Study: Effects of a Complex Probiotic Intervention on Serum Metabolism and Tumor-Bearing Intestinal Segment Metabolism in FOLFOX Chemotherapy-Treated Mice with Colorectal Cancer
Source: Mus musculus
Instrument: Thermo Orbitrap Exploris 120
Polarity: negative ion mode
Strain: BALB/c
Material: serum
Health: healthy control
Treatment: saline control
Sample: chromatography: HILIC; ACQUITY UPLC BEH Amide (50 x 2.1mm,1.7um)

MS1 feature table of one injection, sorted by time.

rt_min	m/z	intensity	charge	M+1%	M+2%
3.75	245.113	2.2e4	-	-	-
3.75	204.077	2.1e4	-	-	-
3.75	213.185	2.1e4	-	-	-
3.76	89.024	1.2e6	1	6	-
3.76	272.085	8.4e5	1	7	-
3.76	302.100	6.7e5	1	11	-
3.76	193.034	6.3e5	1	7	-
3.76	73.029	5.7e5	-	-	-
3.76	131.046	5.7e5	-	-	-
3.76	210.053	5.0e5	-	-	-
3.76	319.089	3.9e5	-	-	-
3.76	286.101	3.5e5	1	11	-
3.76	228.063	3.2e5	-	-	-
3.76	203.028	3.0e5	1	5	-
3.76	99.008	2.8e5	-	-	-
3.76	131.034	2.7e5	-	-	-
3.76	187.108	2.5e5	-	-	-
3.76	299.096	2.3e5	-	-	-
3.76	103.003	2.2e5	-	-	-
3.76	103.040	1.7e5	-	-	-
3.76	374.120	1.5e5	-	-	-
3.76	112.051	1.3e5	-	-	-
3.76	113.024	1.1e5	-	-	-
3.76	245.074	1.1e5	-	-	-
3.76	120.038	9.6e4	-	-	-
3.76	102.027	9.3e4	-	-	-
3.76	231.059	9.1e4	-	-	-
3.76	168.077	9.0e4	-	-	-
3.76	94.980	7.0e4	-	-	-
3.76	113.035	7.0e4	-	-	-
3.76	147.029	7.0e4	-	-	-
3.76	285.069	6.9e4	-	-	-
3.76	241.216	6.8e4	-	-	-
3.76	206.021	6.5e4	-	-	-
3.76	420.101	6.0e4	-	-	-
3.76	241.043	5.6e4	-	-	-
3.76	317.001	5.6e4	-	-	-
3.76	71.013	5.3e4	-	-	-
3.76	388.147	5.0e4	-	-	-
3.76	224.068	4.8e4	-	-	-
3.76	98.024	4.2e4	-	-	-
3.76	256.980	3.5e4	-	-	-
3.76	174.992	3.4e4	-	-	-
3.76	111.019	3.4e4	-	-	-
3.76	267.024	3.2e4	-	-	-
3.76	322.112	3.1e4	-	-	-
3.76	259.090	3.0e4	-	-	-
3.76	255.249	3.0e4	-	-	-
3.76	114.019	2.8e4	-	-	-
3.76	142.998	2.8e4	-	-	-
3.76	360.067	2.7e4	-	-	-
3.76	177.040	2.6e4	-	-	-
3.76	144.027	2.5e4	-	-	-
3.76	220.082	2.5e4	-	-	-
3.76	238.092	2.4e4	-	-	-
3.76	134.046	2.3e4	-	-	-
3.76	143.107	2.2e4	-	-	-
3.76	116.035	2.2e4	-	-	-
3.76	199.133	2.1e4	-	-	-
3.76	331.125	2.1e4	-	-	-
3.77	189.012	6.4e5	1	4	-
3.77	200.055	1.6e5	-	-	-
3.77	258.069	6.1e4	-	-	-
3.77	249.015	6.0e4	-	-	-
3.77	319.026	5.3e4	-	-	-
3.77	278.012	4.8e4	-	-	-
3.77	231.035	3.2e4	-	-	-
3.77	223.027	2.9e4	-	-	-
3.77	304.079	2.8e4	-	-	-
3.77	139.001	2.6e4	-	-	-
3.77	229.043	2.5e4	-	-	-
3.77	220.007	2.4e4	-	-	-
3.77	311.294	2.4e4	-	-	-
3.78	188.056	2.9e5	-	-	-
3.78	216.023	2.3e5	-	-	-
3.78	201.996	1.7e5	-	-	-
3.78	186.038	4.1e4	-	-	-
3.78	239.039	3.8e4	-	-	-
3.80	121.032	4.7e5	-	-	-
3.80	425.122	5.1e4	-	-	-
3.80	146.958	2.5e4	-	-	-
3.80	320.046	2.4e4	-	-	-
3.81	214.048	6.8e5	-	-	-
3.81	142.050	6.5e4	-	-	-
3.81	299.025	4.1e4	-	-	-
3.81	296.050	3.8e4	-	-	-
3.81	167.931	3.7e4	-	-	-
3.81	378.054	2.9e4	-	-	-
3.81	146.973	2.6e4	-	-	-
3.81	450.978	2.2e4	-	-	-
3.81	240.035	2.1e4	-	-	-
3.83	174.040	6.9e5	-	-	-
3.83	404.103	2.4e5	1	12	-
3.83	342.138	3.6e4	-	-	-
3.85	174.088	3.8e5	1	6	-
3.85	131.082	1.2e5	-	-	-
3.85	256.090	6.7e4	1	9	-
3.85	401.129	5.7e4	-	-	-
3.85	146.960	5.4e4	-	-	-
3.85	442.079	2.9e4	-	-	-
3.85	278.072	2.7e4	-	-	-
3.85	196.070	2.7e4	-	-	-
3.85	360.075	2.3e4	-	-	-
3.86	367.104	2.6e5	-	-	-
3.86	259.065	1.2e5	-	-	-
3.86	366.108	6.6e4	-	-	-
3.87	237.083	5.4e4	-	-	-
3.89	152.059	5.1e5	-	-	-
3.89	146.045	3.7e5	1	5	-
3.89	237.036	7.8e4	-	-	-
3.89	231.023	5.4e4	-	-	-
3.89	256.044	4.4e4	-	-	-
3.89	250.030	3.9e4	-	-	-
3.89	307.114	3.9e4	-	-	-
3.89	420.050	2.9e4	-	-	-
3.89	338.047	2.6e4	-	-	-
3.89	365.058	2.3e4	-	-	-
3.89	332.033	2.3e4	-	-	-
3.89	168.027	2.2e4	-	-	-
3.93	335.078	2.8e4	-	-	-
3.94	101.024	1.5e5	-	-	-
3.96	300.084	2.3e5	-	-	-
3.96	147.962	3.5e4	-	-	-
3.96	232.978	3.0e4	-	-	-
3.96	321.062	2.9e4	-	-	-
3.97	173.957	2.4e4	-	-	-
3.97	217.082	2.3e4	-	-	-
3.98	344.957	3.7e4	-	-	-
3.98	463.011	2.5e4	-	-	-
4.01	239.114	8.0e5	1	11	-
4.01	324.092	2.2e5	1	9	-
4.01	321.117	1.0e5	-	-	-
4.01	386.032	4.3e4	-	-	-
4.01	343.099	4.1e4	-	-	-
4.01	330.031	3.2e4	-	-	-
4.01	442.991	2.4e4	-	-	-
4.01	485.123	2.3e4	-	-	-
4.02	141.016	1.0e6	-	-	-
4.02	426.960	3.4e4	-	-	-
4.02	508.963	3.2e4	-	-	-
4.02	381.008	2.3e4	-	-	-
4.04	172.957	2.0e5	-	-	-
4.04	360.988	2.2e4	-	-	-
4.05	162.939	3.2e4	-	-	-
4.07	225.098	3.0e5	1	8	-
4.07	310.076	5.0e4	-	-	-
4.07	590.966	2.6e4	-	-	-
4.08	235.953	2.6e5	-	-	-
4.11	270.938	1.1e6	-	-	-
4.11	194.905	4.6e5	-	-	-
4.11	135.029	1.7e5	-	-	-
4.11	198.953	1.6e5	-	-	-
4.11	286.970	5.1e4	-	-	-
4.12	284.266	3.5e5	1	12	-
4.12	314.859	2.5e5	-	-	-
4.12	88.040	1.3e5	-	-	-
4.12	96.954	1.1e5	-	-	-
4.12	96.968	1.1e5	-	-	-
4.12	113.024	9.4e4	-	-	-
4.12	156.926	8.2e4	-	-	-
4.12	257.238	7.6e4	-	-	-
4.12	112.985	7.3e4	-	-	-
4.12	102.056	6.7e4	-	-	-
4.12	114.055	6.7e4	-	-	-
4.12	269.211	6.0e4	-	-	-
4.12	119.034	5.3e4	-	-	-
4.12	281.239	4.7e4	-	-	-
4.12	271.227	2.1e4	-	-	-
4.13	195.926	1.6e6	-	-	-
4.13	336.857	1.5e6	-	-	-
4.13	236.882	1.4e6	-	-	-
4.13	176.916	1.2e6	-	-	-
4.13	456.806	1.1e6	-	-	-
4.13	254.893	1.0e6	-	-	-
4.13	97.959	7.2e5	-	-	-
4.13	98.964	6.2e5	-	-	-
4.13	96.964	5.8e5	-	-	-
4.13	314.875	5.4e5	-	-	-
4.13	96.963	4.6e5	-	-	-
4.13	259.838	4.6e5	-	-	-
4.13	352.831	3.3e5	-	-	-
4.13	232.882	3.1e5	-	-	-
4.13	292.893	3.0e5	-	-	-
4.13	79.957	2.9e5	-	-	-
4.13	118.941	2.9e5	-	-	-
4.13	434.825	2.3e5	-	-	-
4.13	253.216	2.2e5	1	19	-
4.13	73.029	2.2e5	-	-	-
4.13	218.904	2.1e5	-	-	-
4.13	198.917	2.0e5	-	-	-
4.13	179.882	2.0e5	-	-	-
4.13	219.174	1.9e5	1	21	-
4.13	175.936	1.9e5	1	23	-
4.13	338.852	1.7e5	-	-	-
4.13	474.776	1.7e5	-	-	-
4.13	458.801	1.6e5	-	-	-
4.13	198.927	1.6e5	-	-	-
4.13	570.743	1.3e5	-	-	-
4.13	97.964	1.2e5	-	-	-
4.13	123.901	1.1e5	-	-	-
